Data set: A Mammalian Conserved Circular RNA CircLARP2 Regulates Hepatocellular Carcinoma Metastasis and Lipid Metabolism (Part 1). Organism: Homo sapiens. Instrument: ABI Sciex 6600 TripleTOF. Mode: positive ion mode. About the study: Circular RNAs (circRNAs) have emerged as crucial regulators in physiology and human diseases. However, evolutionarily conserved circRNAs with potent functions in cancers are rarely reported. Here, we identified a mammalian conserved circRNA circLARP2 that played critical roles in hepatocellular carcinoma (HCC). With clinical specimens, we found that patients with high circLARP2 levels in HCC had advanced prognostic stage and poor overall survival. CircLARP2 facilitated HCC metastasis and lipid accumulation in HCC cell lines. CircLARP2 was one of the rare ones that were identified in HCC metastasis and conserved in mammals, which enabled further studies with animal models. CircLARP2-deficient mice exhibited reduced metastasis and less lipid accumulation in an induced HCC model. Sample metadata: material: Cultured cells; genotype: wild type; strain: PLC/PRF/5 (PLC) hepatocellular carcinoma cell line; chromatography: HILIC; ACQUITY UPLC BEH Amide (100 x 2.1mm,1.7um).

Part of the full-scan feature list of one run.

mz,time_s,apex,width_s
263.083,176,7.6e3,5
761.523,176,4.1e3,6
132.080,176,3.9e3,5
158.117,176,3.1e3,16
166.086,176,3.0e3,4
394.304,176,2.6e3,3
749.544,176,2.2e3,4
687.540,176,2.0e3,3
224.080,176,1.9e3,8
338.339,177,1.3e4,19
408.321,177,1.3e4,3
206.081,177,1.0e4,7
319.131,177,7.2e3,5
673.519,177,5.2e3,5
218.091,177,4.7e3,18
346.157,177,4.0e3,8
226.080,177,3.3e3,7
238.106,177,2.8e3,13
188.068,177,2.7e3,7
236.076,177,2.6e3,12
221.091,177,2.2e3,10
160.074,177,2.2e3,9
402.165,177,2.1e3,3
111.090,177,2.0e3,10
231.077,177,1.9e3,5
344.276,178,1.4e4,7
673.529,178,5.3e3,5
661.521,178,4.9e3,4
334.292,178,3.1e3,5
711.062,178,2.1e3,3
261.124,179,6.4e3,6
606.447,179,4.7e3,5
608.464,179,2.2e3,4
314.097,179,1.8e3,3
116.045,180,8.3e3,5
159.050,180,7.1e3,5
342.264,180,6.0e3,4
647.508,180,3.0e3,5
281.093,180,2.4e3,5
252.091,180,2.2e3,9
318.298,180,4.6e3,5
316.280,180,2.8e3,5
576.398,180,2.8e3,6
452.311,181,1.2e4,4
102.127,181,9.7e3,3
316.311,181,4.9e3,4
578.417,181,3.8e3,4
504.337,181,3.7e3,9
711.068,181,2.4e3,6
658.060,181,2.1e3,5
166.071,182,9.4e3,10
555.388,182,3.3e3,3
596.366,182,3.0e3,3
316.808,182,2.3e3,4
260.121,182,2.3e3,8
844.609,182,2.2e3,6
719.565,182,5.4e3,9
717.550,182,5.2e3,4
239.138,182,3.4e3,5
330.132,182,2.7e3,4
572.364,183,5.1e3,4
349.166,183,2.2e3,4
548.367,184,1.3e4,4
196.082,184,1.1e4,9
320.108,184,9.0e3,4
130.064,184,8.9e3,6
176.073,184,5.1e3,6
548.359,184,1.3e4,8
320.104,184,1.1e4,4
310.125,184,6.4e3,5
538.381,184,3.7e3,3
534.353,184,3.2e3,3
385.273,184,3.1e3,3
238.091,184,3.0e3,4
206.081,184,2.8e3,4
339.129,184,1.9e3,9
464.312,185,9.2e3,4
536.368,185,8.8e3,4
410.264,185,2.4e3,4
504.344,186,1.3e4,3
245.094,186,6.1e3,3
305.113,186,5.7e3,5
316.247,186,4.8e3,5
234.077,186,2.9e3,3
528.306,186,2.8e3,5
720.568,186,2.7e3,8
560.309,186,2.1e3,3
542.318,186,1.5e4,3
232.169,186,1.2e4,60
520.732,186,8.5e3,4
626.324,186,7.6e3,3
334.292,186,4.3e3,5
156.075,186,3.2e3,33
625.327,186,2.5e3,4
580.299,186,2.2e3,7
518.317,187,6.7e3,5
339.285,187,5.6e3,5
319.134,187,4.9e3,5
518.324,188,7.2e3,5
318.087,188,2.6e3,3
